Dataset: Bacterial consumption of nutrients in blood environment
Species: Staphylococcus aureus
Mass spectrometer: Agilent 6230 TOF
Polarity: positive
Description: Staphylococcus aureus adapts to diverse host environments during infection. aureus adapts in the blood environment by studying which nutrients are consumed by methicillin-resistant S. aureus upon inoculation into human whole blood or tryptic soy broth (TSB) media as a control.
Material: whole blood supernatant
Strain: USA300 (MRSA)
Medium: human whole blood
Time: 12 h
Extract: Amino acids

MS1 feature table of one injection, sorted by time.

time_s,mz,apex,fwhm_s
1019,315.029,9.7e3,52
1019,276.083,9.0e3,14
1020,182.105,2.4e4,78
1020,272.098,1.0e4,58
1020,219.139,6.7e3,19
1021,221.111,2.3e4,10
1021,262.090,1.1e4,30
1021,285.107,1.1e4,10
1022,215.110,1.8e4,30
1022,104.062,6.8e3,16
1022,224.101,6.7e3,16
1023,221.115,2.5e4,15
1024,212.097,7.2e3,44
1024,524.381,6.7e3,610
1025,319.138,8.9e3,116
1026,76.038,1.6e4,83
1026,254.106,7.4e3,9
1026,147.001,6.9e3,40
1027,232.104,1.2e4,19
1028,237.108,1.7e4,47
1028,115.080,1.5e4,31
1029,313.999,1.0e4,60
1029,337.054,9.7e3,13
1030,249.093,1.1e4,9
1030,199.081,8.8e3,14
1030,212.100,7.6e3,7
1031,170.077,1.3e4,124
1031,252.993,6.9e3,9
1032,158.008,9.2e3,108
1033,77.508,7.6e3,215
1033,189.064,6.6e3,6
1034,233.070,1.5e4,6
1034,171.084,1.3e4,15
1034,199.128,8.2e3,30
1034,254.109,8.1e3,11
1034,281.122,7.2e3,7
1035,159.008,1.7e4,8
1036,127.069,3.1e4,34
1036,104.105,1.5e4,68
1036,235.099,1.0e4,5
1037,295.138,1.1e4,10
1037,313.160,7.0e3,36
1038,248.086,1.2e4,15
1038,302.971,8.3e3,32
1038,204.026,7.7e3,32
1039,241.092,3.4e4,7
1039,309.134,7.7e3,26
1039,67.522,7.1e3,186
1039,189.062,6.7e3,10
1039,369.990,6.5e3,278
1040,262.092,1.2e4,7
1040,311.146,1.0e4,74
1040,146.573,6.8e3,10
1041,241.089,3.2e4,12
1041,305.113,1.3e4,82
1042,328.966,7.2e3,8
1042,218.150,7.1e3,15
1043,84.995,1.2e4,8
1043,178.119,8.5e3,13
1045,293.106,1.8e4,105
1046,209.186,7.1e3,53
1046,237.223,6.5e3,92
1047,273.084,8.7e3,12
1048,221.112,2.3e4,23
1048,216.085,7.7e3,12
1048,321.025,7.2e3,18
1048,301.112,6.7e3,21
1049,219.139,7.5e3,18
1051,287.092,1.5e4,87
1051,178.123,8.8e3,12
1051,212.103,8.0e3,10
1052,195.097,3.1e4,68
1053,246.063,2.2e4,153
1053,262.088,1.2e4,38
1053,219.056,9.5e3,196
1053,313.999,9.1e3,7
1054,200.051,1.3e4,22
1054,285.110,1.2e4,55
1054,322.245,8.1e3,12
1054,240.117,7.2e3,13
1055,277.100,8.0e3,8
1055,212.106,7.2e3,21
1058,293.110,1.7e4,30
1058,113.047,8.4e3,21
1058,234.106,8.4e3,21
1058,175.031,8.0e3,25
1058,189.063,7.0e3,12
1059,278.210,2.0e4,43
1059,322.184,1.6e4,25
1059,328.968,8.2e3,26
1059,399.245,8.0e3,150
1059,276.215,6.5e3,15
1060,314.000,9.5e3,8
1060,216.082,8.0e3,27
1060,316.977,6.8e3,40
1061,127.031,3.4e4,30
1061,228.097,2.5e4,50
1061,182.103,2.2e4,4
1061,315.024,8.8e3,43
1061,277.104,8.5e3,18
1061,294.018,7.5e3,11
1061,272.969,7.1e3,17
1061,204.030,7.0e3,27
1062,270.111,1.4e4,217
1062,329.159,6.9e3,68
1064,176.140,7.0e3,198
1065,276.085,8.3e3,10
1065,165.006,7.0e3,42
1065,266.109,6.9e3,9
1067,322.189,1.7e4,11
1068,337.055,1.0e4,28
1068,520.343,7.2e3,50
1068,240.121,7.2e3,5
1068,224.103,7.1e3,34
1069,171.089,1.7e4,51
1069,235.103,1.2e4,24
1069,178.122,8.9e3,8
1069,268.125,8.3e3,72
1070,115.080,1.3e4,29
1070,104.060,7.5e3,39
1070,154.072,6.8e3,93
1070,224.108,6.8e3,13
1071,248.082,1.3e4,16
1071,307.122,1.2e4,97
1072,199.082,9.0e3,7
1073,294.015,7.5e3,50
1073,302.966,7.4e3,10
1073,212.102,7.1e3,11
1073,293.042,6.7e3,18
1074,322.240,8.9e3,5
1074,281.128,8.6e3,26
1074,254.108,7.6e3,14
1074,266.105,6.9e3,7
1075,287.092,1.4e4,40
1075,153.074,9.5e3,403
1075,319.137,8.7e3,24
1075,109.536,6.6e3,19
1076,113.051,7.1e3,18
1077,178.123,9.0e3,9
1078,232.105,1.4e4,59
1078,279.100,1.2e4,21
1078,112.555,1.2e4,8
1078,272.101,9.2e3,66
1079,322.185,1.8e4,14
1079,203.059,1.7e4,18
1079,321.027,7.5e3,27
1079,219.137,7.3e3,10
1080,218.148,6.8e3,39
1081,159.005,1.5e4,17
1081,291.098,1.1e4,58
1081,280.159,7.8e3,8
1081,189.060,7.3e3,29
1082,295.211,1.6e4,140
1082,235.106,1.3e4,20
1083,213.108,1.5e4,64
1083,142.069,9.8e3,26
1083,204.026,7.3e3,8
1083,327.146,7.1e3,16
1083,219.129,7.0e3,8
1083,224.106,6.5e3,9
1085,270.115,1.2e4,21
1085,179.541,9.2e3,116
1085,252.992,6.8e3,61
1086,322.187,1.7e4,12
1086,313.998,9.4e3,36
1087,115.045,3.1e4,102
1087,200.049,1.1e4,9
1088,84.995,1.3e4,16
1088,288.113,1.2e4,199
1088,199.085,1.0e4,63
1088,146.999,6.8e3,6
1089,337.051,9.8e3,29
1089,150.571,8.4e3,531
1089,216.086,7.4e3,9
1089,266.109,6.6e3,8
1090,171.087,1.5e4,7
1090,279.104,1.1e4,10
1091,262.092,1.3e4,23
1091,112.551,1.1e4,29
1091,254.114,8.6e3,12
1091,178.126,8.1e3,7
1091,212.102,8.0e3,10
1091,206.986,6.8e3,133
1092,277.105,9.2e3,13
1093,321.029,7.2e3,10
1094,127.046,3.3e4,9
1094,217.045,1.9e4,366
1094,266.104,6.7e3,11
1095,205.056,1.3e4,47
1095,329.160,7.0e3,15
1096,171.089,1.7e4,11
1096,69.983,6.9e3,457
1096,277.177,6.7e3,23
1097,319.138,7.8e3,28
1097,316.976,7.0e3,29
1098,228.096,2.4e4,21
1098,262.088,1.2e4,16
1098,178.124,9.2e3,45
1098,297.152,8.3e3,15
1098,413.223,7.5e3,11
